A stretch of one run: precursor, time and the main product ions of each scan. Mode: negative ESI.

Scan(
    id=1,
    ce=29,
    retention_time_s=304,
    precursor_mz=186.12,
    ions=[(88.65,0.09),(89.90,0.07),(90.92,0.16),(91.76,0.34),(92.94,0.27),(93.76,0.08),(102.93,0.04),(103.88,0.06),(109.91,0.06),(110.83,0.13),(112.73,0.04),(115.89,0.13),(116.99,0.13),(120.82,0.05),(121.82,0.22),(122.93,0.18),(123.89,0.51),(124.98,0.41),(126.81,0.06),(128.49,0.07),(134.80,0.07),(135.91,0.15),(140.69,0.19),(142.04,0.06),(145.76,0.10),(146.93,0.51),(147.93,0.51),(148.95,0.21),(153.02,0.05),(153.92,0.10),(154.95,0.09),(164.81,0.04),(165.93,0.39),(166.84,1.00),(167.98,0.62),(186.10,0.11)]
)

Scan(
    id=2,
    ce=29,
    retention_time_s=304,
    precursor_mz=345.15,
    ions=[(283.04,0.14),(313.28,1.00),(314.30,0.21),(327.28,0.04),(331.30,0.35),(332.42,0.09)]
)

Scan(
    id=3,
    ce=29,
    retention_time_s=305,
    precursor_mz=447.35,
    ions=[(149.00,0.07),(158.72,0.04),(178.91,0.03),(240.97,0.02),(267.18,0.02),(268.13,0.01),(347.04,0.08),(348.13,0.01),(367.15,0.01),(368.13,0.01),(417.21,0.19),(418.24,0.05),(428.34,0.01),(431.33,0.01),(432.16,0.04),(433.24,0.01),(447.16,1.00)]
)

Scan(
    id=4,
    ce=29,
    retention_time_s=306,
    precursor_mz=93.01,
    ions=[(71.91,0.01),(73.88,0.01),(92.79,1.00)]
)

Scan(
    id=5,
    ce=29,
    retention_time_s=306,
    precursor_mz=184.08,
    ions=[(68.67,0.11),(80.88,0.04),(88.89,0.58),(89.91,0.15),(90.79,0.19),(91.84,0.17),(92.80,0.12),(102.92,0.06),(110.88,0.08),(114.81,0.10),(115.88,0.10),(119.67,0.14),(120.71,0.17),(122.87,0.24),(123.75,0.14),(124.85,0.06),(126.89,0.16),(127.99,0.08),(131.86,0.08),(132.99,0.14),(133.79,0.12),(138.86,0.40),(139.83,0.26),(140.99,0.41),(144.98,0.06),(145.97,0.50),(146.98,0.31),(147.92,0.05),(152.78,0.06),(153.89,0.20),(154.91,0.06),(164.02,0.08),(164.99,0.71),(165.90,1.00),(167.14,0.09),(183.84,0.05)]
)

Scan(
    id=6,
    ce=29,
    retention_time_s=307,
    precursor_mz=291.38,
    ions=[(124.96,0.06),(171.01,0.12),(185.02,1.00),(186.15,0.09),(193.02,0.05),(197.12,0.13),(209.03,0.06),(247.04,0.23),(248.11,0.05),(273.24,0.48),(274.27,0.10),(275.27,0.04),(289.23,0.07)]
)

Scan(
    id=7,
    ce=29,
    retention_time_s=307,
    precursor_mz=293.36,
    ions=[(171.04,0.25),(185.08,0.07),(275.08,1.00),(276.13,0.07)]
)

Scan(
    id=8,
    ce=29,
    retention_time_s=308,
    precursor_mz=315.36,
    ions=[(141.00,0.03),(155.02,0.03),(170.95,0.12),(279.27,0.11),(295.21,0.18),(296.51,0.16),(297.33,1.00),(298.26,0.18),(311.37,0.11),(312.74,0.04),(313.36,0.12)]
)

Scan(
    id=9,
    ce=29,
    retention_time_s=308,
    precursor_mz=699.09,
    ions=[(654.80,0.19),(655.46,1.00)]
)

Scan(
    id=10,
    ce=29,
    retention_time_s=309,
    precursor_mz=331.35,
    ions=[(313.32,1.00),(314.31,0.23),(331.34,0.25)]
)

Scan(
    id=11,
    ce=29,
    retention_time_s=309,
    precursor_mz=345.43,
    ions=[(313.32,1.00),(314.32,0.22),(327.30,0.04),(331.31,0.29),(332.32,0.07)]
)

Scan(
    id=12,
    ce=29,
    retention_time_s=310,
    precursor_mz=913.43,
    ions=[(277.26,0.19),(287.18,0.06),(305.09,0.03),(361.02,0.04),(379.02,1.00),(397.10,0.65),(415.18,0.10),(495.08,0.04),(543.50,0.05),(634.74,0.19),(635.37,0.83),(653.26,0.44),(657.15,0.94),(675.21,0.29)]
)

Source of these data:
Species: Nicotiana tabacum
Preparation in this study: Lyophilized leaf (6 mg) extracted in methanol with recovery standards on a MicroLab STAR system; split for LC and GC. LC-MS on Thermo LTQ in positive and negative ion modes.
Sample: method: LC-MS negative ion mode, Thermo LTQ; material: leaf; strain: White Burley
Project: M-CMV infected Nicotiana tabacum
Accession: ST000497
